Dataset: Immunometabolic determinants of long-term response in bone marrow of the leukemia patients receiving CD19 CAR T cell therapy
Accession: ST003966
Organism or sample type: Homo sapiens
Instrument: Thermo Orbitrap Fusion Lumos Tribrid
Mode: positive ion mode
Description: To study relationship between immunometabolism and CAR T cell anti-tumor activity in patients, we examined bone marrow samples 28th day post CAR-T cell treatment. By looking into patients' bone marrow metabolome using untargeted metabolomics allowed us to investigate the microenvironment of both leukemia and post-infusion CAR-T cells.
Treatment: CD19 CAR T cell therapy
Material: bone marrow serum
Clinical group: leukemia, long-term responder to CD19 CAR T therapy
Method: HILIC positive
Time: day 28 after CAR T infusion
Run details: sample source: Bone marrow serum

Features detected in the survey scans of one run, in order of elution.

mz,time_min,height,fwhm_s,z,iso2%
98.071,6.73,3.8e5,5,-,-
114.091,6.73,3.4e5,4,-,-
260.149,6.73,3.3e5,3,-,-
294.134,6.73,2.6e5,9,-,-
279.039,6.73,1.8e5,8,-,-
162.907,6.73,1.7e5,5,-,-
113.082,6.73,1.7e5,9,-,-
125.107,6.74,9.1e5,7,-,-
203.053,6.74,6.6e5,6,-,-
278.139,6.74,5.3e5,41,-,-
381.106,6.74,5.2e5,2,1,-
203.139,6.74,4.0e5,3,-,-
217.105,6.74,3.8e5,11,-,-
240.102,6.74,3.7e5,3,-,-
102.091,6.74,3.0e5,11,-,-
397.080,6.74,1.8e5,2,-,-
130.097,6.75,9.1e5,2,-,-
176.066,6.75,3.5e5,5,-,-
203.081,6.75,2.2e5,9,-,-
359.124,6.75,2.1e5,5,-,-
228.196,6.75,2.1e5,5,-,-
308.090,6.75,2.0e5,2,-,-
111.016,6.75,1.9e5,4,-,-
194.118,6.75,1.6e5,9,-,-
223.108,6.76,1.3e6,4,1,-
140.002,6.76,1.3e6,11,-,-
89.035,6.76,1.2e6,4,-,-
181.028,6.76,7.8e5,11,-,-
148.097,6.76,5.8e5,5,-,-
122.081,6.76,4.0e5,8,-,-
210.993,6.76,3.3e5,10,-,-
218.093,6.76,2.8e5,7,-,-
145.076,6.76,2.8e5,7,-,-
91.050,6.76,2.2e5,8,-,-
301.061,6.76,1.8e5,5,-,-
74.096,6.77,1.5e6,5,-,-
440.007,6.77,6.7e5,3,-,-
209.102,6.77,5.1e5,3,-,-
399.251,6.77,4.6e5,44,-,-
179.005,6.77,2.9e5,3,-,-
344.207,6.77,1.8e5,6,-,-
350.075,6.77,1.7e5,3,-,-
163.054,6.78,4.0e5,6,-,-
325.591,6.78,3.4e5,3,-,-
503.615,6.78,3.1e5,2,-,-
581.057,6.78,2.6e5,3,-,-
152.047,6.78,1.7e5,9,-,-
241.070,6.79,9.2e5,4,2,-
308.064,6.79,9.2e5,3,-,-
178.289,6.79,8.0e5,2,-,-
330.045,6.79,6.1e5,3,-,-
211.028,6.79,5.2e5,3,-,-
293.040,6.79,5.1e5,3,-,-
296.064,6.79,5.0e5,3,-,-
245.049,6.79,3.5e5,3,-,-
500.106,6.79,3.4e5,2,2,-
80.049,6.79,3.3e5,6,-,-
244.065,6.79,2.9e5,3,-,-
181.018,6.79,2.9e5,3,-,-
158.012,6.79,2.8e5,9,-,-
100.087,6.79,2.3e5,10,-,-
120.285,6.79,2.3e5,4,-,-
109.076,6.79,2.2e5,4,-,-
308.280,6.79,2.1e5,12,-,-
292.033,6.79,2.0e5,3,-,-
343.017,6.79,1.9e5,3,-,-
264.037,6.79,1.8e5,3,-,-
365.024,6.79,1.8e5,2,-,-
237.187,6.79,1.7e5,8,-,-
352.306,6.79,1.6e5,9,-,-
130.097,6.80,1.4e6,3,-,-
195.123,6.80,1.2e6,45,-,-
277.045,6.80,1.1e6,3,-,-
167.027,6.80,1.1e6,3,-,-
125.004,6.80,1.1e6,3,-,-
277.021,6.80,9.9e5,3,-,-
126.012,6.80,4.7e5,3,-,-
276.037,6.80,3.5e5,3,-,-
241.039,6.80,3.4e5,4,-,-
120.282,6.80,3.3e5,3,-,-
291.253,6.80,2.7e5,14,-,-
249.027,6.80,2.6e5,5,-,-
480.125,6.80,2.6e5,3,-,-
153.023,6.80,2.1e5,3,-,-
232.065,6.80,1.9e5,3,-,-
346.040,6.80,1.9e5,4,-,-
139.033,6.80,1.7e5,3,-,-
126.136,6.80,7.5e5,12,-,-
98.096,6.80,5.9e5,4,-,-
140.999,6.80,2.4e5,3,-,-
209.013,6.80,1.8e5,3,-,-
156.022,6.80,1.8e5,3,-,-
112.022,6.80,1.6e5,3,-,-
182.026,6.80,1.6e5,3,-,-
89.035,6.81,1.2e6,2,-,-
199.001,6.81,1.2e6,10,1,44
588.265,6.81,9.3e5,2,-,-
439.160,6.81,6.2e5,9,1,-
235.133,6.81,5.7e5,2,-,-
88.076,6.81,5.1e5,9,-,-
157.975,6.81,3.1e5,8,-,-
139.988,6.81,2.9e5,8,-,-
237.087,6.81,2.8e5,3,-,-
225.208,6.81,2.3e5,8,-,-
72.081,6.81,2.2e5,10,-,-
280.154,6.81,2.2e5,2,-,-
303.120,6.81,2.1e5,2,-,-
421.149,6.81,1.9e5,4,-,-
99.055,6.81,1.7e5,8,-,-
186.994,6.81,1.7e5,6,-,-
433.999,6.82,1.2e6,3,-,-
75.055,6.82,3.6e5,7,-,-
112.087,6.82,3.0e5,6,-,-
70.065,6.82,2.0e5,6,-,-
533.082,6.83,1.3e6,2,-,-
519.088,6.83,8.5e5,3,-,-
208.014,6.84,1.8e6,2,-,-
531.976,6.84,9.2e5,2,-,-
182.058,6.84,8.5e5,2,-,-
305.991,6.84,5.7e5,2,-,-
243.002,6.84,4.5e5,2,-,-
403.968,6.84,4.2e5,4,-,-
471.954,6.84,3.8e5,2,-,-
316.095,6.84,3.8e5,2,-,-
329.209,6.84,3.6e5,10,-,-
424.282,6.84,3.6e5,4,-,-
241.998,6.84,3.6e5,3,-,-
343.224,6.84,3.2e5,9,-,-
158.040,6.84,3.1e5,4,-,-
373.235,6.84,1.8e5,3,-,-
96.926,6.84,1.8e5,6,-,-
304.095,6.84,1.5e5,2,-,-
310.848,6.85,1.2e6,6,-,-
114.893,6.85,8.7e5,10,-,-
264.928,6.85,4.4e5,5,-,-
470.806,6.85,3.2e5,6,-,-
164.935,6.85,2.8e5,6,-,-
210.873,6.85,2.7e5,6,-,-
406.827,6.86,4.3e5,6,-,-
610.851,6.86,4.1e5,6,-,-
408.825,6.86,2.9e5,6,-,-
364.903,6.86,2.8e5,5,-,-
190.912,6.86,2.8e5,6,-,-
602.781,6.86,2.5e5,5,-,-
460.882,6.86,2.2e5,5,-,-
140.936,6.87,1.2e6,5,-,-
318.879,6.87,1.1e6,5,-,-
178.287,6.88,9.9e5,3,-,-
362.905,6.88,8.4e5,6,-,-
79.990,6.88,5.9e5,5,-,-
220.902,6.88,4.2e5,6,-,-
728.799,6.88,3.9e5,3,-,-
504.803,6.88,3.9e5,6,-,-
83.224,6.88,3.7e5,5,-,-
168.949,6.88,3.6e5,5,-,-
514.832,6.88,2.9e5,2,-,-
320.877,6.88,2.7e5,4,-,-
122.925,6.88,2.3e5,4,-,-
180.966,6.88,1.7e5,5,-,-
434.868,6.89,1.6e6,5,-,-
630.822,6.89,1.1e6,4,-,-
334.883,6.89,7.1e5,5,-,-
83.223,6.89,4.8e5,5,-,-
334.868,6.89,4.5e5,3,-,-
506.801,6.89,3.3e5,6,-,-
604.778,6.89,2.1e5,5,-,-
386.866,6.89,2.1e5,6,-,-
248.933,6.89,1.6e5,4,-,-
178.290,6.90,1.0e6,3,-,-
273.136,6.90,7.0e5,9,1,-
512.874,6.91,1.1e6,6,1,42
374.827,6.91,3.4e5,3,-,-
292.882,6.91,2.7e5,5,-,-
708.828,6.91,2.1e5,4,-,-
136.928,6.91,2.0e5,5,-,-
288.889,6.91,1.9e5,3,-,-
290.884,6.92,9.3e5,7,-,-
416.896,6.92,8.2e5,6,-,-
164.946,6.92,3.0e5,9,-,-
237.892,6.92,2.0e5,7,-,-
486.838,6.92,1.9e5,3,-,-
267.111,6.93,1.9e6,3,1,-
118.086,6.93,1.2e6,2,-,-
94.930,6.93,1.0e6,10,-,-
178.873,6.93,9.5e5,8,-,-
392.906,6.93,6.5e5,7,-,-
294.930,6.93,5.9e5,5,-,-
312.902,6.93,5.0e5,4,-,-
232.811,6.93,4.4e5,9,-,-
332.090,6.93,3.1e5,4,-,-
224.068,6.93,3.0e5,3,-,-
233.993,6.93,2.8e5,4,-,-
398.923,6.93,2.2e5,2,-,-
139.915,6.93,2.2e5,15,-,-
314.898,6.93,2.1e5,3,-,-
186.113,6.94,4.4e5,3,-,-
300.946,6.94,4.2e5,4,-,-
189.052,6.94,3.5e5,10,-,-
237.988,6.94,2.2e5,3,-,-
233.079,6.95,8.9e5,10,1,-
